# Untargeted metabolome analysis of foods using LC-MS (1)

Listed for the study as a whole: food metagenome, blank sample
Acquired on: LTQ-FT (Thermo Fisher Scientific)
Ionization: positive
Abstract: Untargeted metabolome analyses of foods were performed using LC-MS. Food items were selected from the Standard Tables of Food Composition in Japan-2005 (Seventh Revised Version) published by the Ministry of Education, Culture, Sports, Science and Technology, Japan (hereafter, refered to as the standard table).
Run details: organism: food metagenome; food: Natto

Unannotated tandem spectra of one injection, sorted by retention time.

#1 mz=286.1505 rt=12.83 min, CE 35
strong (>30%): 226.1058 252.1587 268.1675 269.1214
medium (5-30%): 111.9665 116.0241 153.9991 157.0048 208.2083 224.0853 227.1437 240.1245 241.1990 251.1050
weak (<5%): 244.1364

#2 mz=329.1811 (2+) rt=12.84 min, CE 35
strong (>30%): 214.9998 443.3179 558.3814
medium (5-30%): 169.1102 187.0742 244.1756 320.2522 444.4128 559.4086

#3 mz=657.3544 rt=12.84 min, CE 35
strong (>30%): 443.2996 444.3243
medium (5-30%): 244.1831 414.2291 639.3318 640.4680
weak (<5%): 226.1989 286.0659

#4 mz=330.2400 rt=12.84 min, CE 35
strong (>30%): 215.0325 217.1720 243.2116 312.2363
medium (5-30%): 153.0723 169.0936 187.1320 199.1300 216.0649 295.3676
weak (<5%): 130.1470 154.0382 244.1131

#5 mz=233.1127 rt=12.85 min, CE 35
strong (>30%): 71.9261 215.0770
medium (5-30%): 133.9735
weak (<5%): 158.0842

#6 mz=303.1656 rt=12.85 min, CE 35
strong (>30%): 147.0261 204.0471
medium (5-30%): 130.0060 258.1515 285.0920 286.1658 293.7451

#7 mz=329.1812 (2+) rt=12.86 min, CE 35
strong (>30%): 215.0353 443.3675 558.3446
medium (5-30%): 169.1111 187.0604 244.2717 320.2186
weak (<5%): 372.3526 414.2640 559.4206

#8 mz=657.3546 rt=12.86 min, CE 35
strong (>30%): 443.3173 444.4014
medium (5-30%): 244.1416 414.2101 639.4467 640.4120
weak (<5%): 226.1091 245.2408 641.5286

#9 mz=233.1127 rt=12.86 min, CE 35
strong (>30%): 71.9297 214.9688
medium (5-30%): 134.0234 204.8880

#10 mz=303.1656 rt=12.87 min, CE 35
strong (>30%): 146.9430 204.0938
medium (5-30%): 130.0626 258.0900 285.1346 286.1891 294.3404

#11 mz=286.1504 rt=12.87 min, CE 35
strong (>30%): 226.1038 251.1068 252.1552 268.1457 269.1398
medium (5-30%): 111.9723 115.9799 154.0848 156.9897 208.2211 224.0788 227.0424 241.2515 276.9351
weak (<5%): 244.2246

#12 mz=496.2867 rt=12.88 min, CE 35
strong (>30%): 248.1240 249.1090 266.1371 267.1171 284.1632 341.2163 450.3078 478.2797
medium (5-30%): 155.9537 185.1014 212.9784 220.1361 221.0867 397.2877 407.2923 433.2861 461.3200 479.2534
weak (<5%): 270.0858 451.2925 460.3047

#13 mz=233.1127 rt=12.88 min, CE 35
strong (>30%): 71.9199 133.8967 215.0637
medium (5-30%): 204.0221 204.7884

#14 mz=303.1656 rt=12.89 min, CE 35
strong (>30%): 146.9419 203.9981
medium (5-30%): 130.0440 258.2259 285.0386 286.1683 294.0634

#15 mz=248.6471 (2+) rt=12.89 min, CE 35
strong (>30%): 185.0806 213.0396 266.1870 267.1229 284.0933 397.2676
medium (5-30%): 220.1799 240.0367

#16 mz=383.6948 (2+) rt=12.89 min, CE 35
strong (>30%): 243.1307 524.3638
medium (5-30%): 215.0749 262.6205 365.9281 374.6158 525.3585
weak (<5%): 312.3466

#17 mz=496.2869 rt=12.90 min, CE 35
strong (>30%): 155.9821 248.0965 249.1819 266.1454 267.1959 284.1050 341.2321 450.3908 478.3152 479.3516
medium (5-30%): 185.0368 213.0117 220.1690 221.1856 270.1693 323.3364 397.1935 407.2066 461.3264
weak (<5%): 433.2804

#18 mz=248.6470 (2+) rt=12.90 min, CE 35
strong (>30%): 185.0352 213.1196 266.1279 267.1292 284.1179 397.2475
medium (5-30%): 221.1840 240.0377
weak (<5%): 220.1537

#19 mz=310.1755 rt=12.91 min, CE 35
strong (>30%): 129.0829 292.1768 293.1733
medium (5-30%): 147.0875 247.2562 275.2856 300.8200
weak (<5%): 228.1940

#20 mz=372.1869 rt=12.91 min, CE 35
strong (>30%): 173.0258
medium (5-30%): 183.0547 199.9652 354.2151 363.0028 363.7970

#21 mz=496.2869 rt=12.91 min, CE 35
strong (>30%): 248.1956 249.1222 266.1606 267.1317 284.1345 341.1909 450.3684 478.2525 479.3336
medium (5-30%): 156.0263 213.0541 220.2206 221.1820 250.2224 268.2236 285.1558 342.3104 397.2803 407.2831 451.3733 461.3233 480.3819

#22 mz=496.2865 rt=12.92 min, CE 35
strong (>30%): 248.1459 249.1163 266.1363 267.1123 284.0980 341.2325 478.2953
medium (5-30%): 156.0992 184.9375 213.0726 220.1724 221.1473 397.3342 407.3466 450.3316 461.2985 479.2735
weak (<5%): 460.3389

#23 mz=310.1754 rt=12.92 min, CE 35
strong (>30%): 128.9570 292.1653 293.1869
medium (5-30%): 147.1179 247.2039 275.1379 301.1924

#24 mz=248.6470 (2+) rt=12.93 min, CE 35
strong (>30%): 185.0579 213.1177 266.1428 267.1393 284.1038 397.2470
medium (5-30%): 220.1021 240.2422
weak (<5%): 221.1836

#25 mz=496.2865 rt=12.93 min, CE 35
strong (>30%): 248.1248 249.1274 266.1462 267.1531 284.1501 341.1623 478.3406 479.2742
medium (5-30%): 156.0985 213.1399 220.0404 221.2117 250.1798 268.1648 285.2074 342.2309 397.3507 407.2484 450.3549 451.3751 461.3925 480.3690

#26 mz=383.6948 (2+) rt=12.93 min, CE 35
strong (>30%): 243.0434 524.3447
medium (5-30%): 215.1873 262.6468 366.0468 374.6938 525.3714

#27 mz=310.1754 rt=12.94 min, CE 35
strong (>30%): 129.0100 292.1622 293.1892
medium (5-30%): 247.2272 275.1965 301.2457
weak (<5%): 146.9646

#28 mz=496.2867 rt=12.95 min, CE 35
strong (>30%): 248.1530 249.1071 266.2219 267.1619 284.0663 341.1953 478.3317 479.2992
medium (5-30%): 156.0889 213.0013 220.1098 221.1988 250.1806 268.1702 285.1567 342.2350 397.3230 407.3040 450.3690 451.3537 461.2961 480.3365

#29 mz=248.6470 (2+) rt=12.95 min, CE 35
strong (>30%): 185.0483 213.0636 266.2158 267.1411 284.1040 397.2699
medium (5-30%): 186.1996 214.0348 239.9901 268.1606 285.1554 398.3842
weak (<5%): 220.1391 221.1490

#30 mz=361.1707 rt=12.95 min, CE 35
strong (>30%): 229.0328 343.2920
medium (5-30%): 147.0771 175.0313 201.0783 204.1146 286.1909 325.2592 342.1936 351.2310
weak (<5%): 129.0374 148.0934 176.1460 344.2722
